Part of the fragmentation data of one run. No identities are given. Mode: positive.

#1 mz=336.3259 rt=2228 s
319.1100 = 581
301.0581 = 381
275.9801 = 336
217.1421 = 294
179.1430 = 335
151.1580 = 402
150.8100 = 297
148.9631 = 289
137.0670 = 290
135.0670 = 355
123.0820 = 456
120.0030 = 275
109.1110 = 367
97.0741 = 596
95.0271 = 508
85.0310 = 390
82.9651 = 564
80.9960 = 636
70.9870 = 348
68.9940 = 370
57.0261 = 999
55.0150 = 332

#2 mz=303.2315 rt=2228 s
285.1641 = 601
257.1490 = 535
243.2041 = 244
202.1160 = 243
201.0281 = 328
175.1131 = 242
173.0850 = 339
164.9410 = 239
149.0510 = 324
135.0921 = 469
133.0001 = 273
123.1540 = 351
121.1080 = 407
109.1460 = 531
106.9790 = 321
98.9820 = 999
97.0530 = 255
94.9901 = 446
92.9730 = 289
80.9970 = 382
56.9250 = 397
54.9460 = 252

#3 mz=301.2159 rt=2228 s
283.0830 = 999
273.2150 = 297
259.1421 = 490
255.1781 = 450
242.0620 = 317
227.0521 = 274
199.0700 = 257
173.0401 = 432
148.8920 = 225
135.1540 = 265
133.1180 = 781
131.0171 = 241
123.0671 = 226
118.9651 = 274
113.0421 = 325
109.0241 = 670
98.9720 = 297
97.0740 = 327
85.1220 = 222
83.0470 = 268
81.0520 = 295
69.0260 = 246

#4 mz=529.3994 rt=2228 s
511.3820 = 218
257.9070 = 34
184.0681 = 999
104.1210 = 889
85.0460 = 22

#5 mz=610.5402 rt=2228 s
576.0600 = 66
575.5620 = 571
468.8450 = 78
427.0650 = 68
418.9920 = 113
368.3210 = 75
355.1700 = 999
346.2620 = 99
344.9481 = 75
339.2401 = 138
337.3181 = 196
313.2620 = 271
311.3090 = 213
299.1120 = 253
284.9580 = 260
238.8930 = 226
220.9471 = 247
166.9970 = 77
149.0740 = 125
91.0871 = 83
85.0440 = 74
72.9740 = 113

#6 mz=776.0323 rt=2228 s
718.0651 = 619
717.7051 = 273
607.9820 = 503
593.8350 = 324
580.9860 = 608
566.9040 = 166
554.9110 = 294
544.8080 = 738
528.9250 = 229
527.9660 = 210
517.7980 = 240
516.8970 = 533
512.9041 = 999
497.8430 = 164
485.9520 = 401
470.8781 = 658
443.7470 = 209
442.9151 = 170
428.9141 = 618
427.9250 = 221
386.7721 = 390
358.6770 = 158

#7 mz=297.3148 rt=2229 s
282.9680 = 241
281.2420 = 84
228.9631 = 197
227.0081 = 999
225.0470 = 399
153.0670 = 94
133.1350 = 106
121.1001 = 108
111.1110 = 142
109.0850 = 124
99.0720 = 89
93.0451 = 103
90.9540 = 324
85.0080 = 107
83.1070 = 204
81.0760 = 315
79.0880 = 138
72.9871 = 284
70.9860 = 151
68.9350 = 188
56.9390 = 404
54.9751 = 753

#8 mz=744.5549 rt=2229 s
621.9031 = 43
603.4641 = 128
539.8190 = 30
512.7740 = 31
184.0130 = 999
86.0400 = 50

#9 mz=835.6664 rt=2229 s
776.5820 = 295
775.6010 = 20
652.6820 = 588
630.7081 = 36
185.0280 = 150
184.0620 = 999
147.0280 = 55
125.0880 = 23
86.0500 = 101

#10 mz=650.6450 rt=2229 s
634.6740 = 84
633.7460 = 999
615.7001 = 108
583.9800 = 305
551.9111 = 808
525.1040 = 130
524.7420 = 301
510.0440 = 373
482.8230 = 277
468.0421 = 274
467.6880 = 377
441.0090 = 116
425.8250 = 271
400.1200 = 81
383.7470 = 165
369.2300 = 191
368.4550 = 122
301.1411 = 91
300.3701 = 87
282.2940 = 934
265.2700 = 331
264.2581 = 628

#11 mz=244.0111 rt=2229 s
227.1020 = 238
218.8871 = 228
217.0191 = 520
189.0610 = 497
185.0320 = 271
162.9750 = 999
161.0030 = 522
158.0160 = 222
147.0850 = 223
144.9730 = 439
135.1071 = 190
133.1710 = 232
121.0230 = 302
109.0750 = 186
105.0220 = 206
99.0790 = 600
84.0041 = 390
83.1190 = 431
73.0070 = 354
71.0280 = 211
55.9630 = 265
55.0080 = 770

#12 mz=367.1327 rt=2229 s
353.6641 = 91
353.2380 = 75
351.2170 = 29
350.8820 = 39
350.2770 = 104
326.0800 = 64
271.9510 = 37
227.9890 = 34
198.1000 = 637
197.0990 = 480
158.9310 = 44
100.9740 = 999
100.1020 = 32
85.1040 = 31
82.9790 = 45
80.9680 = 36
73.9190 = 35
72.0740 = 31
71.0690 = 44
69.0851 = 61
59.0360 = 124
57.0250 = 40

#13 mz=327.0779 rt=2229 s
251.9871 = 55
244.0880 = 23
239.9290 = 31
239.0220 = 999
238.0811 = 44
234.0800 = 56
230.0550 = 24
229.0491 = 44
226.9821 = 75
225.0060 = 385
221.0870 = 903
172.0400 = 28
154.0390 = 33
129.1300 = 30
110.9501 = 26
99.0141 = 310
95.1271 = 36
90.9430 = 90
83.1090 = 47
72.9640 = 78
71.0800 = 32
57.0440 = 97

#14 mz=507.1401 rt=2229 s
490.0560 = 47
461.4100 = 48
448.3500 = 44
438.1470 = 45
424.8770 = 44
424.0150 = 49
423.6860 = 202
412.4460 = 84
412.0101 = 178
411.2200 = 49
396.3781 = 46
395.9111 = 123
383.0331 = 45
381.8091 = 956
360.8981 = 42
354.1271 = 81
353.6790 = 356
184.1351 = 76
124.1240 = 188
123.0110 = 999
104.1010 = 164
56.9810 = 61

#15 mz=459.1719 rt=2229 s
383.3790 = 999
370.1170 = 158
300.0480 = 513
299.0750 = 297
296.1091 = 150
240.1780 = 466
239.1130 = 612
227.9121 = 107
226.0161 = 538
225.2340 = 195
224.8930 = 310
222.0300 = 387
221.1240 = 418
215.9850 = 117
168.0011 = 157
167.0240 = 292
159.0850 = 730
149.9620 = 249
148.9510 = 542
95.0711 = 119
91.0751 = 135
73.0780 = 134

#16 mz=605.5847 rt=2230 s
570.6201 = 674
570.2711 = 94
415.7630 = 29
346.3351 = 999
299.2671 = 926
272.2550 = 30
265.2340 = 96
264.2570 = 100
237.1441 = 29
225.2560 = 52
135.1010 = 39
122.9870 = 29
121.0650 = 61
111.1010 = 35
109.0430 = 46
97.1070 = 52
95.0930 = 111
85.1210 = 39
83.0761 = 78
81.0471 = 77
71.0670 = 29
69.0111 = 37

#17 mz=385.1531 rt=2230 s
358.8390 = 669
331.0220 = 275
301.0930 = 347
299.1020 = 281
298.1010 = 326
297.1220 = 477
241.0980 = 623
239.0881 = 436
228.9850 = 454
226.9720 = 999
226.0280 = 453
225.0370 = 933
222.9780 = 647
222.1930 = 151
221.1430 = 229
218.1610 = 136
167.0980 = 382
150.9680 = 174
148.9020 = 250
90.9600 = 280
75.0191 = 174
73.0370 = 486

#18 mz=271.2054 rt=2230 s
253.0960 = 214
229.2170 = 522
215.1180 = 325
211.0070 = 389
197.1430 = 215
189.0451 = 227
183.0001 = 271
169.0570 = 212
155.1600 = 277
147.1020 = 312
142.0640 = 999
130.0470 = 466
109.0400 = 435
99.0330 = 173
95.1180 = 420
88.0640 = 496
85.0070 = 166
83.0090 = 251
81.0301 = 316
71.0380 = 342
68.9460 = 331
56.9141 = 734

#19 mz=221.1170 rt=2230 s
207.0650 = 39
204.2601 = 59
180.0101 = 133
176.0520 = 55
166.0450 = 120
164.9020 = 39
162.0930 = 93
152.0670 = 66
138.0770 = 102
137.0051 = 77
110.0450 = 34
106.1130 = 41
105.0180 = 34
96.0071 = 83
94.8910 = 54
92.0581 = 615
91.0021 = 999
88.1210 = 74
87.0251 = 105
73.9980 = 449
72.9241 = 952
56.9800 = 119

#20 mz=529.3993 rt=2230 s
513.1691 = 49
512.4551 = 337
495.2750 = 47
474.2790 = 40
436.1551 = 31
399.1331 = 75
397.2900 = 44
369.3320 = 481
355.2981 = 35
347.1080 = 32
336.7430 = 33
311.1800 = 38
283.3071 = 52
258.0360 = 40
185.0271 = 287
184.0020 = 999
132.9220 = 37
104.9960 = 161
104.0561 = 918
103.0830 = 70
86.1070 = 34
56.9650 = 50

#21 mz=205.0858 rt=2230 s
191.1431 = 187
188.0680 = 563
177.9190 = 999
163.8770 = 201
160.1830 = 173
149.9570 = 504
148.8880 = 141
143.0430 = 138
132.9350 = 165
125.0941 = 334
124.0221 = 156
123.0380 = 136
119.0580 = 436
114.9871 = 189
97.1320 = 240
94.9681 = 187
94.0660 = 136
88.0440 = 175
87.1101 = 170
81.0121 = 170
56.9420 = 145
54.9711 = 169

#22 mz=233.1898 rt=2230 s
217.2261 = 252
215.1920 = 897
205.1920 = 273
191.1080 = 518
178.1091 = 491
177.0450 = 867
175.0810 = 258
173.1111 = 299
163.1721 = 533
159.0130 = 413
147.1760 = 295
135.0491 = 229
123.1171 = 278
121.0130 = 794
111.0530 = 217
109.1380 = 570
107.1220 = 275
105.0170 = 686
79.0111 = 226
69.0590 = 225
59.0620 = 457
57.0060 = 999

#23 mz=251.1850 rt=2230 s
235.2110 = 914
234.1750 = 833
224.0410 = 176
210.0211 = 122
206.9730 = 74
206.1820 = 109
196.0000 = 490
179.1501 = 72
163.9951 = 123
154.0621 = 103
153.1880 = 102
150.0080 = 203
149.0000 = 260
123.0320 = 86
107.0001 = 72
101.0230 = 190
99.0240 = 150
97.0700 = 76
95.0750 = 159
59.9730 = 288
59.0210 = 999
56.9810 = 395

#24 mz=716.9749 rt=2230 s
606.9370 = 440
592.8420 = 243
579.9880 = 698
543.9160 = 431
537.8331 = 145
522.8340 = 268
515.8810 = 219
515.5440 = 153
511.9650 = 952
494.7940 = 142
484.8390 = 325
483.8930 = 174
469.9880 = 614
469.1010 = 163
441.7510 = 154
427.8700 = 761
426.8460 = 342
400.7320 = 311
399.8370 = 178
385.7130 = 999
384.7420 = 308
357.8161 = 183

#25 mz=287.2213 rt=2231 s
269.0270 = 211
231.2440 = 137
213.1670 = 116
203.2310 = 147
173.0620 = 164
171.0381 = 208
162.9251 = 132
161.9730 = 223
161.1530 = 148
149.1031 = 107
116.9410 = 113
111.0600 = 281
109.0891 = 111
99.0360 = 999
95.0940 = 125
93.0130 = 101
83.1080 = 102
80.9871 = 174
73.0811 = 139
69.0180 = 475
62.9360 = 111
56.9821 = 141

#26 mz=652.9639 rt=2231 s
586.0360 = 207
581.2950 = 126
558.9921 = 99
554.4730 = 70
553.9551 = 999
527.0220 = 287
526.5991 = 52
511.9540 = 456
485.0340 = 123
483.8300 = 49
469.8860 = 448
443.2661 = 68
442.8160 = 85
428.2961 = 78
427.7980 = 263
426.7910 = 72
401.7061 = 59
386.0161 = 72
384.9000 = 75
358.3040 = 48
357.7780 = 108
356.7581 = 54

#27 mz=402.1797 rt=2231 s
314.1040 = 244
300.1830 = 126
299.8200 = 177
299.0550 = 141
296.1411 = 637
295.1170 = 192
240.1080 = 395
239.0840 = 280
227.9310 = 102
226.0660 = 729
225.0331 = 792
222.2451 = 189
221.9160 = 239
221.1060 = 322
185.1290 = 96
171.0961 = 397
167.9590 = 119
149.0210 = 160
129.0690 = 108
100.0540 = 423
99.0431 = 999
72.9600 = 99

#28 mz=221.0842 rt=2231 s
211.0361 = 28
208.9960 = 91
195.1521 = 40
180.9081 = 38
177.0360 = 54
165.0310 = 42
148.9870 = 999
139.0011 = 44
135.0720 = 37
123.0601 = 39
121.1200 = 60
109.0470 = 49
106.9881 = 65
94.9640 = 42
91.0360 = 203
89.0941 = 38
80.9940 = 34
74.9481 = 86
72.9820 = 181
68.9330 = 32
56.9371 = 78
44.9261 = 61

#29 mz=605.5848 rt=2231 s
589.5331 = 85
588.8290 = 81
588.4320 = 111
571.5881 = 999
564.9830 = 90
540.0360 = 280
347.2131 = 337
346.3240 = 454
314.3640 = 97
300.2050 = 483
299.2680 = 700
267.1461 = 86
264.3071 = 162
183.9550 = 178
121.1361 = 83
111.0481 = 87
97.0610 = 77
95.0780 = 200
81.0080 = 141
71.0680 = 89
69.0110 = 99
67.0461 = 147

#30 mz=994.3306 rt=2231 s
948.5980 = 76
780.5670 = 135
757.2460 = 83
606.1110 = 88
597.6770 = 127
547.9040 = 101
426.7601 = 81
400.6841 = 114
369.0600 = 304
358.9991 = 131
313.2010 = 90
299.3600 = 151
299.0100 = 779
295.1320 = 452
284.8990 = 148
244.9580 = 74
239.0270 = 999
226.9151 = 226
225.0921 = 664
220.9920 = 615
166.9761 = 210
148.9970 = 399

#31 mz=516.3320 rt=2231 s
499.2361 = 46
498.5110 = 68
498.1170 = 35
415.4180 = 39
415.0710 = 34
406.8300 = 54
355.2130 = 236
354.1430 = 34
338.3100 = 37
327.2461 = 123
285.2310 = 39
261.1300 = 44
135.0660 = 120
126.9930 = 62
120.9121 = 42
119.0660 = 280
102.0651 = 999
87.9570 = 38
85.0310 = 116
73.9530 = 62
71.1050 = 33
56.9210 = 49

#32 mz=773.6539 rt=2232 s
715.0280 = 31
650.5651 = 43
604.9260 = 27
591.6090 = 27
551.5170 = 47
541.8970 = 42
513.8281 = 36
509.9590 = 64
501.3110 = 31
467.8271 = 29
425.8321 = 27
314.2520 = 999
185.0450 = 46
184.0891 = 622
161.1090 = 33
86.1220 = 31

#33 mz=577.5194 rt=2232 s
577.5190 = 999
541.2421 = 18
265.3320 = 88
247.2140 = 35
221.0630 = 17
150.9951 = 19
149.1220 = 17
135.1401 = 67
125.1420 = 23
123.0530 = 42
121.0431 = 29
108.9530 = 78
107.0701 = 17
97.1221 = 57
95.0751 = 117
93.0820 = 32
85.0110 = 49
83.0100 = 107
81.0950 = 86
71.0650 = 66
69.0510 = 33
67.0730 = 61

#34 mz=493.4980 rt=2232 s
475.3581 = 330
406.8231 = 291
384.6550 = 295
237.2431 = 562
223.2490 = 292
219.0360 = 401
184.0050 = 416
155.0441 = 326
137.0490 = 307
135.0311 = 444
120.9841 = 594
111.0680 = 454
109.0810 = 588
102.0930 = 617
97.0381 = 999
95.0920 = 974
85.0630 = 766
83.0910 = 938
81.0470 = 959
70.9720 = 985
69.0350 = 540
56.9870 = 589

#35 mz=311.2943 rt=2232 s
293.2270 = 67
239.0920 = 999
237.1830 = 34
226.9890 = 100
225.0580 = 439
221.0880 = 832
185.0361 = 26
137.1681 = 29
135.0310 = 39
121.0980 = 29
111.1000 = 45
109.1140 = 75
102.1261 = 35
97.1050 = 103
91.0061 = 218
85.0390 = 35
83.0461 = 65
81.0691 = 39
73.0321 = 195
70.9990 = 54
69.0630 = 112
56.9530 = 116

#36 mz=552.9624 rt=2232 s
510.9100 = 180
468.9430 = 400
426.8230 = 653
384.8200 = 999
384.1140 = 51
356.7810 = 252
356.0090 = 22
240.0990 = 46
239.1900 = 46
226.1210 = 24
224.9980 = 20
222.1530 = 23

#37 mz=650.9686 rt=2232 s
581.7820 = 394
550.2590 = 634
549.8600 = 999
525.8990 = 218
523.0700 = 837
511.8651 = 407
507.8730 = 771
486.9330 = 207
483.8420 = 329
483.2310 = 243
465.8791 = 499
457.1440 = 286
427.4290 = 383
423.9220 = 358
423.4590 = 267
415.0310 = 204
381.6930 = 339
367.2600 = 192
356.6801 = 214
325.1750 = 247
265.2010 = 270
264.1410 = 261

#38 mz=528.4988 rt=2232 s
528.5040 = 188
402.9671 = 21
328.2740 = 28
183.9880 = 113
161.0931 = 37
104.0360 = 38
102.0751 = 999
100.0160 = 21
89.0411 = 42
87.0150 = 21
85.1201 = 112
82.9390 = 23

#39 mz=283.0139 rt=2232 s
142.0491 = 999
88.0851 = 354
54.9440 = 107

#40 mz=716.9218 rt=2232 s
606.9720 = 611
592.7700 = 460
579.9210 = 713
565.9811 = 170
564.8930 = 224
543.9520 = 542
542.9111 = 175
516.1331 = 167
515.7241 = 364
511.8791 = 999
484.9500 = 215
469.8391 = 778
468.6891 = 239
442.7160 = 350
427.8770 = 757
426.9290 = 397
400.4850 = 197
399.8510 = 232
385.8030 = 649
384.9261 = 298
373.0030 = 161
357.7600 = 228

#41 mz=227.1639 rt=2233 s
209.0880 = 52
171.1080 = 26
153.1030 = 21
125.0760 = 24
123.0620 = 28
121.0430 = 38
111.0981 = 26
107.0631 = 31
100.1340 = 79
95.0700 = 34
93.1000 = 26
83.0760 = 563
81.0491 = 23
72.9570 = 227
70.9550 = 22
68.9830 = 52
56.9720 = 47
54.9351 = 999
53.0190 = 23

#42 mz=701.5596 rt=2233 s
632.1400 = 83
578.6050 = 89
578.1190 = 47
371.2461 = 60
356.9491 = 58
298.7710 = 46
281.0751 = 57
241.2010 = 66
240.8700 = 64
240.1321 = 48
229.1231 = 84
227.0590 = 85
225.1110 = 81
223.1600 = 56
221.0980 = 81
202.0380 = 59
185.0620 = 179
184.0201 = 999
167.0421 = 47
148.9481 = 64
88.9020 = 73
87.0390 = 74

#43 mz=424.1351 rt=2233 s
406.1520 = 47
389.1090 = 37
381.7730 = 103
355.9250 = 44
354.6720 = 40
354.0000 = 187
351.9601 = 44
322.1190 = 47
256.1641 = 47
243.8001 = 36
239.1540 = 56
201.8750 = 41
176.8520 = 42
133.1320 = 124
99.0731 = 999
96.9571 = 35
89.0240 = 84
88.1021 = 33
85.0461 = 52
71.0901 = 35
69.0870 = 40
56.9290 = 77

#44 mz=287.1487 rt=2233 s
270.9200 = 190
269.2650 = 673
245.0850 = 213
213.1970 = 207
203.0240 = 214
175.0260 = 210
163.1010 = 259
160.9191 = 258
148.9830 = 236
135.1230 = 211
125.1000 = 250
123.0900 = 203
117.1310 = 248
111.1390 = 976
109.1380 = 259
99.0010 = 999
91.0690 = 187
81.1141 = 232
68.9960 = 717
62.9501 = 276
57.0240 = 209
54.9560 = 291

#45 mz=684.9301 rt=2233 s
552.9111 = 381
518.9221 = 258
510.9100 = 136
468.8810 = 147
430.4030 = 409
429.9970 = 584
429.0361 = 383
420.0171 = 171
360.0080 = 704
358.9060 = 999
356.1290 = 790
355.3701 = 195
354.9880 = 420
300.0871 = 140
299.1210 = 176
284.9431 = 184
239.0540 = 478
225.0070 = 155
221.2401 = 120
148.9640 = 152
91.0090 = 208
72.9780 = 216

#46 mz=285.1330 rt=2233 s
285.1371 = 999
268.9221 = 256
266.9901 = 82
242.9691 = 89
216.0091 = 82
159.0510 = 78
146.9881 = 115
144.0690 = 171
143.0630 = 198
142.1040 = 225
124.8861 = 87
121.0841 = 83
109.1361 = 99
99.0260 = 258
97.0541 = 92
95.1020 = 118
88.1041 = 157
85.0770 = 173
81.0940 = 133
62.9120 = 124
56.9660 = 323
54.9421 = 144

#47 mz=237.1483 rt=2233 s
220.0420 = 999
219.0880 = 452
195.0571 = 375
190.9411 = 463
181.0551 = 613
153.0461 = 415
149.0270 = 677
145.1511 = 373
136.9660 = 446
135.0391 = 567
121.1360 = 643
111.0980 = 534
108.9990 = 656
107.0900 = 468
105.0810 = 581
95.0040 = 862
93.0290 = 396
83.0551 = 475
81.0030 = 565
69.0240 = 474
59.0700 = 810
57.0171 = 956

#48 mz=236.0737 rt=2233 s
219.0160 = 999
218.1841 = 49
194.0250 = 43
180.0570 = 294
179.0960 = 118
171.1871 = 34
162.1431 = 34
152.0791 = 29
140.9550 = 537
133.0901 = 80
122.8911 = 31
107.1170 = 45
104.9670 = 93
104.0830 = 159
102.1110 = 88
95.0210 = 424
86.9960 = 30
76.9361 = 57
58.9340 = 32
57.9700 = 98
56.9740 = 280
55.9491 = 120

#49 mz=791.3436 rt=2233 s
775.3260 = 171
733.6060 = 70
651.5760 = 22
603.5311 = 28
495.8231 = 22
495.4800 = 41
494.3990 = 23
493.4241 = 52
492.4340 = 32
315.2790 = 403
314.3580 = 291
264.2110 = 32
185.0640 = 25
184.0141 = 999
71.0240 = 22

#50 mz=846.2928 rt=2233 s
787.3680 = 135
745.9641 = 72
663.3961 = 113
616.9280 = 97
495.0271 = 72
369.0980 = 256
357.0441 = 75
313.2310 = 143
299.0430 = 682
295.1420 = 944
286.1860 = 302
280.9290 = 94
239.0530 = 999
238.1421 = 101
226.8460 = 102
225.0840 = 872
221.1000 = 871
184.0640 = 443
167.0371 = 279
148.9341 = 202
121.0670 = 72
73.0251 = 113

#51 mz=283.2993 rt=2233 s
142.1510 = 999
54.9151 = 113

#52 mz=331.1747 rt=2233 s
289.1100 = 52
275.0361 = 45
271.0291 = 392
253.1701 = 54
229.0100 = 307
215.1321 = 57
201.0470 = 46
198.1511 = 36
176.9990 = 106
150.1440 = 48
148.8660 = 62
121.0181 = 54
117.1221 = 86
111.0421 = 39
108.1100 = 107
98.9510 = 999
95.0600 = 54
91.0381 = 79
83.0701 = 36
81.0480 = 38
72.9830 = 54
56.9510 = 107

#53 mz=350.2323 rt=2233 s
333.2821 = 95
332.1940 = 157
294.2130 = 999
252.0551 = 366
236.1010 = 89
229.9881 = 493
229.1030 = 183
224.1641 = 210
206.0621 = 156
171.0840 = 585
164.0340 = 241
161.0590 = 166
151.1591 = 175
149.9471 = 92
147.9381 = 121
147.1600 = 252
143.0630 = 147
133.0981 = 308
98.9920 = 200
85.0200 = 144
70.9971 = 90
56.9510 = 218

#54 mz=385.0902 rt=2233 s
356.7340 = 999
334.7670 = 33
313.1220 = 31
299.0220 = 155
295.1180 = 106
280.8370 = 32
244.0200 = 40
239.0161 = 379
227.0050 = 82
225.0121 = 720
221.0771 = 268
202.0971 = 44
167.0410 = 112
159.9040 = 44
148.9750 = 137
123.1000 = 38
102.1030 = 68
99.0390 = 192
91.0210 = 122
81.1161 = 27
72.9810 = 117
57.0520 = 26

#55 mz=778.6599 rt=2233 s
778.6500 = 999
719.5220 = 278
719.0950 = 221
654.6671 = 593
608.9390 = 183
595.5391 = 536
594.9880 = 144
581.9760 = 192
545.7940 = 122
513.9580 = 259
491.4021 = 235
485.8300 = 108
471.6680 = 107
445.7480 = 119
429.6620 = 139
428.7561 = 121
387.3740 = 111
270.9411 = 395
255.0170 = 254
184.0110 = 640
146.8620 = 330
141.9811 = 193

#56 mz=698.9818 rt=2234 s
635.0480 = 309
557.2831 = 206
532.9530 = 349
529.8771 = 159
370.2150 = 266
369.9050 = 158
369.0840 = 514
299.3330 = 381
298.9140 = 269
295.9340 = 243
295.1620 = 791
240.1940 = 500
239.8141 = 171
239.2070 = 648
238.8740 = 579
226.9450 = 213
226.0300 = 568
225.1200 = 999
222.0611 = 418
221.1000 = 609
166.8650 = 286
148.9941 = 348

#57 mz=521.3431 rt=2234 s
503.3600 = 258
461.2760 = 54
446.2090 = 133
440.7120 = 63
417.0531 = 52
355.1501 = 69
301.0351 = 131
299.1850 = 102
298.8220 = 52
239.1600 = 89
222.9420 = 66
216.0170 = 52
201.1701 = 55
185.0860 = 168
184.0860 = 999
164.9860 = 66
139.0890 = 82
122.9751 = 106
121.0540 = 55
109.1310 = 94
104.0241 = 401
80.9201 = 85

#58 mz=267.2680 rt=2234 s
249.1320 = 264
225.0740 = 113
193.1480 = 94
179.1131 = 132
165.0570 = 181
151.1400 = 148
149.0710 = 188
137.0510 = 109
133.0951 = 129
123.0751 = 200
121.1530 = 194
109.1370 = 232
107.0910 = 93
100.9420 = 152
99.0290 = 187
97.0550 = 210
95.0830 = 195
83.0390 = 182
80.9951 = 158
69.0461 = 200
57.0180 = 999
54.9980 = 109

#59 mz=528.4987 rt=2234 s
511.4200 = 142
184.0820 = 999
104.1391 = 634
103.0740 = 43
86.0580 = 38

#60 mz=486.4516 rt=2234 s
453.9740 = 102
409.3280 = 85
407.0871 = 151
405.3700 = 81
374.9801 = 245
374.3820 = 168
359.0261 = 176
356.7581 = 104
345.2120 = 185
302.3470 = 83
291.2250 = 201
279.3460 = 105
245.7650 = 86
201.9790 = 85
162.9410 = 98
102.0080 = 265
100.9701 = 86
89.0900 = 112
88.0920 = 295
73.9411 = 146
71.0910 = 117
59.9490 = 999

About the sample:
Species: Homo sapiens
Mass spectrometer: Orbitrap Eclipse
Method: MS/MS in quadrupole linear ion trap
Material: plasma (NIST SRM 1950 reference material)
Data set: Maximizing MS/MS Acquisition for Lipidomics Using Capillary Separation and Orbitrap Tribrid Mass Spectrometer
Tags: lipidomics, nanoLC, tribrid instrument
Repository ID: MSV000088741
